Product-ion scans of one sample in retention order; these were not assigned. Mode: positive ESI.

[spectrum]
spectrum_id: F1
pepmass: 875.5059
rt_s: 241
mz,int (%)
86.0642,48
120.0529,35
129.0762,22
166.0642,19
186.1031,30
187.0869,34
201.1042,20
223.0903,27
229.1020,21
282.1675,100
283.1719,14
299.1957,21
300.1791,82
301.1841,14
370.1683,40
371.2538,24
399.2531,43
429.2281,26
528.2996,15
582.3991,15
611.3561,19
668.3781,61
669.3763,24
690.4185,17
729.4669,15
781.4621,33
782.4620,16
875.5035,51

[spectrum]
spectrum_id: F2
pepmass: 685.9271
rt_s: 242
mz,int (%)
70.0298,8
84.0476,8
86.0636,56
120.0529,7
129.0759,43
143.0920,10
183.1272,9
189.0659,9
234.1278,28
242.1332,19
242.1716,23
263.1250,8
284.1313,9
302.1415,61
303.1448,10
327.2283,7
330.1372,100
331.1399,17
355.2242,19
443.2274,41
444.2291,10
511.3554,13
514.2664,9
521.3486,8
571.2897,10
574.3905,9
582.3970,15
685.9266,49

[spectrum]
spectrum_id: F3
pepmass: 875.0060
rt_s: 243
mz,int (%)
86.0639,55
120.0527,48
127.0594,18
129.0747,45
166.0640,19
169.0749,17
186.1051,28
187.0872,31
189.0673,33
201.1047,36
223.0891,25
229.1016,20
233.1476,18
263.1239,38
282.1686,100
283.1693,18
300.1805,66
360.1863,18
370.1682,31
371.1685,21
399.2532,31
611.3542,22
668.3803,47
669.3795,24
699.3679,22
781.4589,28
873.4656,19
875.0022,43

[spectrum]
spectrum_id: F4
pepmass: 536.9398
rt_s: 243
mz,int (%)
70.0302,50
84.0482,21
86.0647,17
110.0428,18
115.0581,15
116.0426,18
120.0534,35
129.0761,44
136.0509,28
155.0580,20
166.0637,11
169.1109,32
171.0542,15
183.1284,11
197.1089,18
211.1248,12
217.1167,17
226.1382,33
227.0872,12
240.1168,12
245.1122,13
258.1301,11
263.1246,100
264.1269,22
326.1606,14
389.1798,16
389.2063,13
535.3224,43

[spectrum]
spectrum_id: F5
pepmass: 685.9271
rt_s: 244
mz,int (%)
70.0298,13
86.0641,80
120.0523,20
127.0600,11
129.0760,59
143.0929,18
155.0580,15
171.0536,13
189.0666,22
234.1287,13
242.1339,22
242.1696,28
263.1246,15
284.1289,11
302.1420,68
327.2266,14
330.1373,100
331.1418,18
353.2211,31
355.2250,21
443.2279,32
444.2308,12
511.3592,21
514.2677,12
571.2933,14
582.3975,22
624.4500,11
685.9243,44

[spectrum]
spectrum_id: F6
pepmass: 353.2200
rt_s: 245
mz,int (%)
70.0303,6
86.0642,5
98.0289,10
107.0209,5
109.0714,6
110.0440,13
120.0527,17
129.0751,8
133.0741,9
143.0615,5
144.0565,7
156.0542,8
157.0791,5
179.0903,10
185.1101,10
188.0612,9
193.0766,12
203.0870,19
217.1440,6
235.1551,21
237.0549,5
259.1544,47
260.1581,5
270.1682,11
310.2623,8
335.2061,20
351.2044,45
353.2202,100

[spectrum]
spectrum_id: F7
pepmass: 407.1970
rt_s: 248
mz,int (%)
70.0291,6
84.0111,2
84.0481,3
86.0639,2
93.0375,2
110.0424,4
113.0291,2
120.0534,7
129.0753,11
130.0232,2
130.0712,2
130.9752,2
136.0511,4
155.0593,2
185.0758,2
197.1087,3
211.1265,3
226.1357,3
231.1058,5
263.0656,8
281.0806,2
333.1664,2
351.1306,22
352.1298,3
404.2422,3
405.2213,7
405.2500,9
407.1971,100

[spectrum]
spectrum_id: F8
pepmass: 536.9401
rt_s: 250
mz,int (%)
70.0297,32
84.0481,26
86.0635,13
102.0249,11
110.0426,16
116.0426,14
120.0540,25
129.0762,45
136.0491,25
143.0559,11
169.1126,20
209.0754,14
217.1140,18
226.1381,28
227.0863,18
229.1390,20
240.1242,12
245.1136,13
263.1253,100
326.1626,23
389.1805,15
389.2146,14
486.2347,12
500.2458,16
519.7325,12
528.2296,12
534.3112,12
535.3187,26

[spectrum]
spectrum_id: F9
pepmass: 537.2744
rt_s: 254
mz,int (%)
70.0301,43
84.0480,20
86.0275,16
86.0636,13
110.0416,13
115.0584,12
116.0429,16
120.0527,30
127.0620,11
129.0761,71
136.0499,17
166.0616,19
169.1105,40
171.0551,13
195.0950,10
197.1087,13
217.1154,24
226.1384,22
227.0878,11
229.1400,12
240.1199,18
245.1126,20
263.1254,100
264.1285,18
374.1752,11
389.1766,14
389.2122,11
535.3172,36

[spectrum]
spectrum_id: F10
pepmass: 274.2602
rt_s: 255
mz,int (%)
70.0309,6
79.0210,5
83.0272,4
88.0448,10
91.0225,7
106.0556,22
110.0400,10
115.0261,4
117.0415,7
148.9890,6
178.0559,4
201.0265,6
203.0669,5
230.2306,5
256.2476,27
274.2599,100

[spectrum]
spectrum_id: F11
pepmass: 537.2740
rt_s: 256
mz,int (%)
70.0309,41
84.0481,25
102.0241,12
115.0573,12
116.0422,16
120.0535,17
127.0601,17
129.0752,46
136.0497,28
169.1123,31
171.0568,14
181.0753,13
197.1091,16
211.0587,11
217.1149,16
226.1392,38
227.0880,10
240.1160,14
258.1301,15
263.1256,100
264.1293,13
369.1527,15
389.1795,22
389.2110,12
391.2021,26
534.3069,12
535.3262,31
535.3911,18

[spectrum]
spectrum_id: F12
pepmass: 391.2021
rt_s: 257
mz,int (%)
70.0300,4
81.0346,2
86.0651,2
93.0374,2
110.0406,3
113.0303,1
119.0558,2
120.0532,5
123.0505,2
129.0380,2
129.0761,3
130.9744,1
136.0502,3
143.0931,2
148.9928,2
173.1086,2
197.1135,2
207.1148,2
209.0424,1
211.1210,2
227.1331,2
373.1779,2
389.2137,18
391.2019,100

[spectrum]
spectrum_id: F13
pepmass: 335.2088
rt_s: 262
mz,int (%)
84.0488,6
86.0639,8
130.9740,6
145.0743,5
167.0006,6
229.1806,4
317.1947,10
333.1577,12
333.1960,7
335.2094,100

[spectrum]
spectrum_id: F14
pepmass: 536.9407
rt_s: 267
mz,int (%)
70.0298,41
84.0478,40
86.0277,17
86.0641,22
102.0244,14
115.0597,13
120.0528,42
127.0614,20
129.0757,73
136.0506,33
155.0578,17
166.0648,13
169.1115,36
181.0775,23
186.1052,18
197.1089,22
217.1155,13
226.1391,32
227.0852,13
240.1207,21
245.1137,14
263.1259,100
264.1249,21
278.1581,15
280.1755,16
389.1803,20
534.3829,23
535.3205,24

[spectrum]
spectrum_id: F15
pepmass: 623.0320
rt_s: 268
mz,int (%)
269.9237,4
287.9353,5
289.9312,8
290.9148,4
291.9270,4
311.9364,4
329.9470,4
331.9437,13
333.9401,4
351.9508,10
352.9364,4
353.9461,5
373.9552,5
393.9636,24
413.9694,15
415.9666,14
455.9821,19
457.9778,7
475.9888,23
477.9852,39
478.9879,4
540.0039,100
541.0071,11
558.0151,35
623.0324,84

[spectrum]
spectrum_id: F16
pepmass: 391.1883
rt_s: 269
mz,int (%)
110.0415,6
112.0016,3
116.0408,4
120.0518,4
129.0770,7
131.0565,5
147.0556,3
148.9853,6
154.9928,5
195.0648,5
197.1098,4
211.0599,43
212.0616,4
227.0591,7
247.0683,3
303.0977,5
318.1206,7
319.1221,5
331.1268,3
335.1234,25
359.1592,41
360.1628,10
361.1626,4
374.1831,85
375.1883,23
376.1858,7
389.2115,30
391.1880,100

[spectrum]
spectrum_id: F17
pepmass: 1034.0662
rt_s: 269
mz,int (%)
86.0635,14
186.1017,12
201.0688,11
243.0648,10
272.1119,8
300.0875,59
301.0893,11
317.2071,25
318.1016,100
319.1050,14
403.1950,14
430.2974,14
431.1898,92
432.1938,16
502.2280,59
503.2325,19
600.4062,18
631.2748,36
632.2749,13
702.3109,41
703.3180,19
756.5004,10
815.4021,14
816.4055,10
870.5464,14
886.4365,9
941.5841,19
942.5858,8

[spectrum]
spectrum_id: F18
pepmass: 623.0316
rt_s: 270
mz,int (%)
125.9644,5
269.9232,4
274.9182,4
287.9353,4
289.9304,8
290.9161,5
291.9263,5
329.9490,4
331.9436,14
333.9382,5
351.9505,8
353.9450,5
373.9565,4
393.9635,25
395.9569,4
413.9698,15
415.9663,14
455.9822,21
457.9782,6
475.9896,23
477.9854,36
478.9821,4
540.0033,100
541.0048,9
558.0146,33
559.0175,4
623.0316,81

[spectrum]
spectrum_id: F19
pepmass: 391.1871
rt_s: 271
mz,int (%)
84.0487,4
110.0423,9
130.9742,4
148.9873,3
154.9882,6
160.0658,3
167.0434,4
177.0650,3
197.1083,4
202.0855,4
209.0538,3
210.0514,6
211.0585,25
212.0646,5
227.0558,7
279.0514,3
318.1256,5
319.1209,4
335.1216,13
336.1276,9
359.1570,37
360.1637,8
361.1663,4
374.1834,64
375.1871,17
376.1870,4
389.2138,19
391.1911,100

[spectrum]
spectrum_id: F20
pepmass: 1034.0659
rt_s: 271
mz,int (%)
129.0765,16
186.1042,24
201.0717,10
243.0656,9
261.0737,8
272.1095,12
300.0917,39
317.2079,23
318.1014,100
319.1084,11
403.1913,17
430.2970,7
431.1895,78
432.1905,15
433.1903,7
502.2291,52
503.2275,14
600.4052,20
631.2755,26
632.2772,11
702.3131,33
703.3188,15
756.5135,8
815.4031,26
870.5430,14
941.5775,12
942.5876,9
1032.5145,7

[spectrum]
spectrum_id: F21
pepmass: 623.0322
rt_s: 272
mz,int (%)
125.9642,4
269.9229,5
287.9354,4
289.9308,9
290.9146,5
291.9271,4
311.9348,4
329.9471,5
331.9432,14
333.9391,5
351.9503,9
353.9468,5
373.9556,4
393.9631,24
395.9582,5
413.9713,13
415.9659,13
455.9828,22
457.9773,7
475.9892,24
477.9857,39
478.9807,4
540.0038,100
541.0075,10
558.0148,31
623.0316,85

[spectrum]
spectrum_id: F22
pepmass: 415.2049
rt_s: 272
mz,int (%)
91.0225,6
107.0562,11
119.0577,100
120.0611,14
135.0542,14
136.0572,2

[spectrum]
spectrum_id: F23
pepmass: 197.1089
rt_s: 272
mz,int (%)
70.0299,27
71.0321,5
72.0459,7
98.0284,40
98.9454,5
120.9999,5
124.0849,52
124.9966,5
125.0898,5
126.0551,4
127.0579,4
130.9762,5
137.0464,9
148.9879,4
153.0423,13
154.0500,100
169.1120,18
195.0957,6
197.1074,27

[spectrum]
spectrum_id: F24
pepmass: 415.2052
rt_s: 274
mz,int (%)
91.0224,5
103.0234,2
107.0557,10
119.0576,100
120.0612,13
133.0388,3
135.0543,15

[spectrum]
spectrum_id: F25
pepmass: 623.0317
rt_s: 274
mz,int (%)
269.9234,4
287.9345,4
289.9308,6
290.9151,4
329.9480,4
331.9439,10
351.9504,9
353.9467,4
393.9632,21
395.9611,4
413.9710,14
415.9661,13
455.9826,19
457.9776,6
475.9899,21
477.9853,38
540.0035,100
541.0054,10
558.0155,32
623.0314,90

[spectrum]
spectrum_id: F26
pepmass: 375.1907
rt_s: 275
mz,int (%)
126.9942,2
138.9959,2
154.9926,5
179.0314,9
194.0562,2
195.0640,5
211.0604,20
212.0645,3
287.0971,3
302.1219,8
315.1306,2
319.1254,11
320.1287,3
343.1632,71
344.1666,19
345.1632,4
358.1872,100
359.1906,30
360.1874,6
375.1905,100

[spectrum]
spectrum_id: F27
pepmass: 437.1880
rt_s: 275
mz,int (%)
120.0553,1
129.0755,1
303.1099,4
358.1861,3
375.1904,5
376.1961,2
397.1734,45
398.1759,11
399.1746,2
412.1763,2
415.1846,10
416.1879,2
421.1804,3
421.6797,1
435.2633,1
437.1878,100

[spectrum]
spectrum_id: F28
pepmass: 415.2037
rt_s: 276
mz,int (%)
91.0218,6
107.0563,12
117.0414,4
119.0576,100
120.0612,17
133.0386,3
135.0550,15
136.0576,3
375.1904,3

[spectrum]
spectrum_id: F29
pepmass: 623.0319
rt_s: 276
mz,int (%)
269.9231,5
287.9350,4
289.9306,6
291.9259,4
329.9467,4
331.9435,11
351.9522,8
353.9467,5
373.9588,4
393.9626,20
395.9605,5
413.9692,15
415.9662,13
455.9818,18
457.9791,6
475.9896,23
477.9856,36
540.0038,100
541.0068,10
558.0146,29
623.0309,91

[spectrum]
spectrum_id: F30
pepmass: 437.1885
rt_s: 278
mz,int (%)
70.0301,3
84.0108,3
110.0424,3
129.0757,3
136.0508,3
211.1265,2
358.1871,4
375.1902,11
376.1963,2
397.1729,100
398.1761,20
399.1745,4
415.1843,20
416.1870,7
421.1806,4
435.2688,5
437.1882,14

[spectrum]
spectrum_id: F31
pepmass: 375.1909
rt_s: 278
mz,int (%)
126.9946,2
138.9958,3
154.9925,5
179.0314,10
194.0564,2
195.0641,6
211.0604,19
212.0644,3
287.0972,4
302.1218,8
315.1306,3
319.1249,11
320.1289,3
343.1633,75
344.1665,21
345.1628,5
358.1873,100
359.1903,30
360.1875,6
375.1905,90

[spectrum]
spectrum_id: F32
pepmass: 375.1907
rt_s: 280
mz,int (%)
130.9747,4
138.9958,3
148.9890,3
149.0708,2
150.9979,2
154.9932,7
179.0313,13
194.0568,4
195.0627,6
211.0596,21
212.0637,4
287.0960,3
302.1221,6
315.1309,3
319.1251,11
320.1290,2
343.1624,71
344.1654,18
345.1643,4
358.1865,100
359.1902,26
360.1877,9
375.1904,85

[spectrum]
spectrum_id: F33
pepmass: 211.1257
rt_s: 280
mz,int (%)
70.0301,71
72.0097,17
86.0640,24
92.9890,16
98.0290,91
110.0382,8
111.9964,10
114.0620,38
127.0597,10
130.9746,6
138.1023,69
150.0420,5
153.0414,23
154.0507,100
155.0541,7
155.1300,28
166.1034,5
167.1325,11
169.0699,7
179.0885,6
183.1279,51
194.0975,7
211.1265,90

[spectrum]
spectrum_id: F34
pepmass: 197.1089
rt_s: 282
mz,int (%)
70.0296,37
72.0464,11
81.0375,5
95.0177,4
98.0298,51
98.9446,16
100.0455,6
124.0850,50
124.9930,5
137.0437,10
141.1116,12
148.9861,5
152.0845,7
153.0428,28
153.1163,5
154.0498,100
155.0551,7
169.1110,19
180.0786,12
197.1098,44

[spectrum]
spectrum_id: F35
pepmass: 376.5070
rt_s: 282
mz,int (%)
70.0286,7
95.0569,5
107.0568,5
109.0706,6
110.0400,6
120.0511,8
129.0754,15
130.9746,35
147.0884,8
148.9931,16
154.9921,12
166.9999,13
173.1051,5
211.0589,22
213.0606,6
223.0313,26
284.9911,6
302.1441,6
318.2221,6
319.1212,11
334.2196,6
343.1647,23
352.1811,5
357.2653,5
358.1865,100
359.1886,17

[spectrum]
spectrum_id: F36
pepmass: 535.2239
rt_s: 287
mz,int (%)
70.0307,15
84.0486,6
115.0605,4
116.0424,4
120.0515,8
129.0768,12
130.9754,8
143.0555,4
169.1115,8
186.1077,4
217.1147,5
226.1415,6
245.1102,4
263.1224,11
351.1207,6
387.1419,6
405.1581,23
423.1682,20
424.1651,4
443.1713,20
444.1734,4
461.1840,100
462.1882,29
463.1807,8
479.1938,26
480.1960,8
532.3659,6
533.3754,16

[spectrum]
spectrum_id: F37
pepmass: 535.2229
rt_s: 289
mz,int (%)
70.0293,17
84.0475,9
86.0652,7
110.0405,12
120.0530,9
129.0756,29
136.0494,8
155.0548,7
169.1104,14
217.1171,9
226.1371,9
263.1238,19
287.1744,11
349.1239,9
367.1347,18
369.1322,8
385.1486,23
405.1577,20
423.1668,13
441.1784,21
443.1710,19
461.1832,100
462.1855,30
463.1819,10
479.1938,25
480.1985,10
532.3660,14
533.3764,48

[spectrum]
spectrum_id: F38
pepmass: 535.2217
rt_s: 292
mz,int (%)
70.0300,14
110.0415,5
120.0530,6
129.0760,17
148.9910,7
155.0586,6
169.1105,16
197.1061,5
211.1244,5
217.1167,6
226.1373,16
240.1161,7
245.1148,7
263.1254,15
367.1369,6
387.1419,9
405.1538,18
406.1631,6
423.1686,18
443.1731,20
444.1782,9
461.1821,100
462.1840,32
463.1827,10
479.1951,36
480.1978,14
532.3625,11
533.3759,55

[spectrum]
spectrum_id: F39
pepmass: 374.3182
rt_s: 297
mz,int (%)
70.0290,5
91.0214,4
112.9661,8
120.0540,6
129.0732,4
130.9754,15
148.9876,18
166.9999,8
200.1343,4
223.0303,11
255.2165,100
256.2185,17
318.2310,11
374.3157,5

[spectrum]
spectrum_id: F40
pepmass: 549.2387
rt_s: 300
mz,int (%)
70.0280,3
115.0568,3
120.0535,3
129.0750,4
130.9746,2
136.0493,3
148.9882,6
167.0012,3
183.1284,5
211.1248,7
226.1387,3
229.1382,10
326.1983,3
365.1435,3
401.1640,7
419.1721,19
437.1834,14
457.1898,18
458.1919,4
475.1991,100
476.2043,32
477.2019,8
479.1963,3
493.2096,30
494.2151,9
546.3495,6
547.2112,5
547.3566,32

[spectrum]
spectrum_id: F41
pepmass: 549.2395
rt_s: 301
mz,int (%)
129.0765,4
130.9750,3
148.9872,4
155.0573,4
166.9989,4
183.1297,6
211.1253,7
229.1367,11
326.1968,4
383.1463,3
401.1615,6
414.2252,7
419.1702,19
437.1799,14
438.1823,4
457.1893,25
458.1899,5
459.1912,3
475.1994,100
476.2025,21
477.1917,3
478.2053,4
493.2086,23
494.2136,3
495.2070,4
546.3532,4
547.2109,8
547.3585,33

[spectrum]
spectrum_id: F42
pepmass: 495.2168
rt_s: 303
mz,int (%)
70.0297,3
84.0473,3
105.0037,60
106.0075,7
121.0681,2
130.9762,3
154.9936,4
155.0615,2
161.0714,2
167.0010,2
171.0415,2
184.0526,3
195.0664,2
196.0733,2
211.0605,16
212.0618,3
226.1419,2
318.1140,2
345.1846,2
373.1754,3
383.0863,2
422.1452,2
439.1499,12
440.1550,4
478.2125,4
479.2155,3
493.2762,3
495.2162,100

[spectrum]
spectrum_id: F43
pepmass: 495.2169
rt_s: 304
mz,int (%)
105.0037,83
106.0079,8
154.9927,3
195.0662,4
211.0603,16
212.0657,2
213.0581,2
318.1187,3
373.1743,6
374.1784,4
375.1809,2
439.1494,17
440.1539,5
441.1562,4
475.1970,3
478.2115,3
479.2169,2
495.2161,100

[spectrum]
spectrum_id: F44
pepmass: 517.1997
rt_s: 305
mz,int (%)
70.0298,3
116.0423,2
141.0747,3
148.9927,2
183.0556,2
457.1898,2
475.1948,2
482.2738,2
515.2865,2
515.3631,7
517.1983,100

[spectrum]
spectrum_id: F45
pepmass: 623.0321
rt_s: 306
mz,int (%)
125.9645,4
269.9238,5
287.9356,4
289.9303,8
290.9157,5
291.9260,4
329.9471,4
331.9438,13
333.9394,4
351.9518,9
353.9467,5
373.9569,5
391.9671,4
393.9637,24
395.9597,4
413.9713,15
415.9659,15
455.9828,21
457.9779,6
475.9898,23
477.9853,38
478.9802,4
540.0037,100
541.0074,9
558.0146,33
623.0318,80

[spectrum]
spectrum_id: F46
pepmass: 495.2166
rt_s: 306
mz,int (%)
105.0039,74
106.0070,9
153.0135,2
154.9933,3
195.0659,5
211.0607,19
212.0626,3
373.1743,5
374.1850,3
419.1739,2
439.1522,17
440.1545,6
441.1526,2
478.2116,6
479.2103,2
495.2151,100

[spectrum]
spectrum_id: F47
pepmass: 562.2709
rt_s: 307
mz,int (%)
70.0323,8
115.0489,4
127.0607,5
129.0742,4
130.9753,4
136.0508,7
141.0765,5
171.0587,6
189.0650,6
197.1066,3
205.0771,4
226.1400,5
245.1000,3
263.1319,3
283.2502,100
284.2546,25
285.2581,4
291.1536,3
359.2062,6
471.2028,3
482.3074,4
489.2270,11
490.2156,4
559.2863,4
559.3549,3

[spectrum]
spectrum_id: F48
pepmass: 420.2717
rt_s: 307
mz,int (%)
98.9461,28
100.9603,10
110.0432,12
112.9616,20
129.0748,9
130.9758,100
148.9877,95
150.9900,10
167.0004,34
179.0167,42
187.0068,9
211.1264,21
297.9701,11
393.9687,20
413.9669,10
418.2942,9

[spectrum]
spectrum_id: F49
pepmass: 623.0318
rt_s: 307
mz,int (%)
125.9645,5
269.9238,5
287.9340,5
289.9305,7
290.9154,4
291.9258,5
309.9406,3
311.9354,4
329.9489,5
331.9431,13
333.9398,4
351.9506,9
353.9473,5
373.9555,5
393.9636,26
395.9596,5
413.9702,14
415.9662,14
455.9827,21
457.9785,7
475.9895,25
477.9848,39
478.9821,4
540.0038,100
541.0054,10
558.0143,34
623.0314,81

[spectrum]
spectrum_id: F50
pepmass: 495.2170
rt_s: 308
mz,int (%)
105.0037,65
106.0077,5
129.0749,2
138.9967,2
148.9876,3
153.0137,2
154.9940,2
163.0856,1
195.0648,2
196.0751,2
197.1089,2
211.0594,17
212.0639,4
327.2793,3
373.1729,4
374.1794,6
383.0941,1
419.1761,2
422.1519,3
439.1516,19
440.1524,6
478.2121,6
479.2173,2
493.3124,3
495.2161,100

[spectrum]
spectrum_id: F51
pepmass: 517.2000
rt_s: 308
mz,int (%)
70.0305,3
129.0756,5
141.0796,3
148.9891,3
155.0615,3
169.1135,3
183.1309,3
228.9528,4
245.1120,3
246.9585,3
514.3548,3
515.2833,3
515.3660,12
517.1974,100

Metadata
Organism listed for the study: Skin microbe isolates
Instrument: impact HD
Setting: human skin isolate
Medium: TSB
Extract: SPE HLB, 100% MeOH elution
Material: culture extract of skin isolate
Title: Human Skin Microbiome Isolates
Tags: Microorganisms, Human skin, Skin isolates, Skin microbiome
